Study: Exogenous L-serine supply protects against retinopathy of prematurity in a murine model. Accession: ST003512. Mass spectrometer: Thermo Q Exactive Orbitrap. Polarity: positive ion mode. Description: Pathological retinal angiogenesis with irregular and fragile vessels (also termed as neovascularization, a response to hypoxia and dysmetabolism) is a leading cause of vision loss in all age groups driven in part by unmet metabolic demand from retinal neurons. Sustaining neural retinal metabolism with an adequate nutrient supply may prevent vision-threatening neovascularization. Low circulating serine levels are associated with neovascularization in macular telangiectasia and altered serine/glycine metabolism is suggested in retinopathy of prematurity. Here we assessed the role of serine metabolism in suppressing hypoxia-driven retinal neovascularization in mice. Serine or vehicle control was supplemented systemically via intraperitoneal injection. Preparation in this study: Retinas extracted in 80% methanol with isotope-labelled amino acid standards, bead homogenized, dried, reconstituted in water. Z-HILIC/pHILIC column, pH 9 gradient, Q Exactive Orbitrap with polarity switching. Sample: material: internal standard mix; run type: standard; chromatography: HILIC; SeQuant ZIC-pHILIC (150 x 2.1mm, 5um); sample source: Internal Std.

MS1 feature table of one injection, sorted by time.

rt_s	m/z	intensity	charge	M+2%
255	227.174	4.0e4	1	-
255	155.106	1.8e4	-	-
255	130.068	1.2e4	-	-
255	151.011	9.6e3	-	-
255	181.085	7.7e3	-	-
255	126.022	6.7e3	-	-
255	207.158	6.1e3	-	-
256	234.006	1.7e4	-	-
256	299.257	1.0e4	-	-
256	228.134	6.2e3	-	-
257	464.993	1.1e4	-	-
257	152.948	9.7e3	-	-
259	203.138	2.2e4	-	-
259	149.013	1.7e4	-	-
259	353.935	1.6e4	-	-
260	233.016	5.3e4	-	-
260	146.063	6.7e3	-	-
261	151.098	2.7e4	-	-
261	235.014	2.2e4	-	-
261	165.076	1.6e4	-	-
261	164.093	1.2e4	-	-
261	175.097	1.1e4	-	-
261	225.097	8.6e3	-	-
261	375.945	8.3e3	-	-
261	150.102	7.9e3	-	-
261	202.108	6.7e3	-	-
261	292.070	6.0e3	-	-
262	89.035	5.4e4	-	-
262	89.071	5.4e4	-	-
262	128.082	5.2e4	-	-
262	116.082	4.8e4	-	-
262	156.076	4.2e4	-	-
262	145.014	3.4e4	-	-
262	141.077	3.3e4	-	-
262	99.067	3.2e4	-	-
262	131.081	2.8e4	-	-
262	115.050	2.6e4	-	-
262	153.077	2.5e4	-	-
262	129.066	2.3e4	-	-
262	311.983	2.0e4	-	-
262	110.060	1.6e4	-	-
262	133.062	1.4e4	-	-
262	126.102	1.1e4	-	-
262	313.982	1.0e4	-	-
262	121.011	7.5e3	-	-
262	341.092	6.4e3	-	-
262	161.092	6.1e3	-	-
264	296.978	1.4e4	-	-
264	291.004	1.2e4	-	-
264	447.345	9.3e3	-	-
265	232.008	2.6e4	-	-
265	121.101	6.3e3	-	-
265	135.101	6.0e3	-	-
266	279.231	7.0e3	-	-
268	179.063	6.4e3	-	-
268	251.046	6.4e3	-	-
270	139.091	1.0e4	-	-
270	202.216	6.4e3	-	-
272	339.344	1.5e4	-	-
272	265.002	1.2e4	-	-
272	73.065	7.2e3	-	-
274	153.077	5.9e4	-	-
274	139.097	5.8e4	-	-
274	129.066	5.8e4	-	-
274	115.050	5.8e4	-	-
274	142.061	5.7e4	-	-
274	142.097	5.7e4	-	-
274	123.066	5.1e4	-	-
274	179.092	4.7e4	-	-
274	127.061	4.7e4	-	-
274	145.097	4.5e4	-	-
274	100.040	4.2e4	-	-
274	143.081	4.1e4	-	-
274	99.092	3.7e4	-	-
274	127.050	3.4e4	-	-
274	141.065	3.3e4	-	-
274	128.045	3.2e4	-	-
274	163.097	2.8e4	-	-
274	138.102	2.8e4	-	-
274	165.076	2.8e4	-	-
274	184.107	2.8e4	-	-
274	139.086	2.7e4	-	-
274	124.050	2.6e4	-	-
274	139.061	2.5e4	-	-
274	195.087	2.5e4	-	-
274	111.067	2.3e4	-	-
274	72.045	2.2e4	-	-
274	164.093	2.0e4	-	-
274	164.081	1.7e4	-	-
274	161.091	1.5e4	-	-
274	90.055	1.5e4	-	-
274	74.072	1.5e4	-	-
274	141.102	1.4e4	-	-
274	132.065	1.3e4	-	-
274	150.077	1.0e4	-	-
274	202.108	9.3e3	-	-
274	134.081	6.3e3	-	-
276	342.263	9.9e3	-	-
277	119.060	9.1e3	-	-
277	125.096	8.0e3	-	-
277	174.112	6.9e3	-	-
278	162.020	7.5e3	-	-
278	169.133	6.3e3	-	-
281	168.122	5.2e4	-	-
281	124.052	9.9e3	-	-
281	420.317	7.7e3	-	-
281	129.055	7.5e3	-	-
281	184.133	7.1e3	-	-
281	258.975	6.6e3	-	-
281	207.141	6.5e3	-	-
281	196.884	6.2e3	-	-
281	284.047	6.0e3	-	-
282	310.046	9.4e3	-	-
282	111.117	8.6e3	-	-
282	209.153	7.0e3	-	-
284	287.046	2.8e4	-	-
284	219.898	1.5e4	-	-
284	270.053	1.2e4	-	-
284	473.319	9.7e3	-	-
284	121.032	6.0e3	-	-
285	133.086	1.6e4	-	-
285	225.126	8.0e3	-	-
285	429.011	7.8e3	-	-
285	103.047	7.5e3	-	-
287	105.953	5.1e4	-	-
287	144.065	2.0e4	-	-
287	286.054	1.3e4	-	-
287	253.190	1.1e4	-	-
287	259.122	9.9e3	-	-
287	151.075	9.0e3	-	-
287	135.101	7.3e3	-	-
287	179.063	6.2e3	-	-
289	108.068	1.2e4	-	-
289	214.252	7.2e3	-	-
290	167.092	5.7e4	-	-
290	124.050	5.7e4	-	-
290	170.092	5.5e4	-	-
290	123.066	5.4e4	-	-
290	97.040	5.2e4	-	-
290	96.056	5.1e4	-	-
290	139.061	5.0e4	-	-
290	149.082	5.0e4	-	-
290	131.081	4.7e4	-	-
290	179.092	4.7e4	-	-
290	89.035	4.7e4	-	-
290	127.061	4.6e4	-	-
290	115.087	4.4e4	-	-
290	139.097	4.3e4	-	-
290	129.066	4.1e4	-	-
290	127.050	3.9e4	-	-
290	142.097	3.9e4	-	-
290	115.050	3.8e4	-	-
290	163.097	3.7e4	-	-
290	165.077	3.7e4	-	-
290	141.066	3.2e4	-	-
290	195.087	3.2e4	-	-
290	116.082	3.0e4	-	-
290	128.045	2.8e4	-	-
290	102.066	2.8e4	-	-
290	150.066	2.8e4	-	-
290	133.061	2.6e4	-	-
290	111.067	2.6e4	-	-
290	91.051	2.5e4	-	-
290	145.097	2.5e4	-	-
290	172.071	2.5e4	-	-
290	107.061	2.2e4	-	-
290	143.081	2.2e4	-	-
290	155.081	2.1e4	-	-
290	151.061	2.0e4	-	-
290	147.076	1.9e4	-	-
290	93.045	1.4e4	-	-
290	150.077	1.4e4	-	-
290	225.097	1.4e4	-	-
290	161.092	1.3e4	-	-
291	96.045	5.1e4	-	-
291	74.085	8.6e3	-	-
291	131.070	8.2e3	-	-
293	204.014	6.6e3	-	-
293	123.117	6.4e3	-	-
294	181.122	6.1e3	-	-
295	145.014	3.9e4	-	-
295	419.314	2.6e4	-	-
295	183.988	1.9e4	-	-
295	391.959	1.7e4	-	-
295	169.133	1.1e4	-	-
295	391.283	9.7e3	-	-
295	469.937	9.3e3	-	-
295	721.643	8.3e3	-	-
295	179.106	7.7e3	-	-
295	192.159	7.6e3	-	-
295	118.032	7.0e3	-	-
295	447.395	7.0e3	-	-
295	140.070	6.4e3	-	-
295	664.456	6.3e3	-	-
297	368.424	6.8e3	-	-
299	179.092	5.6e4	-	-
299	123.066	5.3e4	-	-
299	128.082	5.2e4	-	-
299	163.097	5.0e4	-	-
299	167.092	4.6e4	-	-
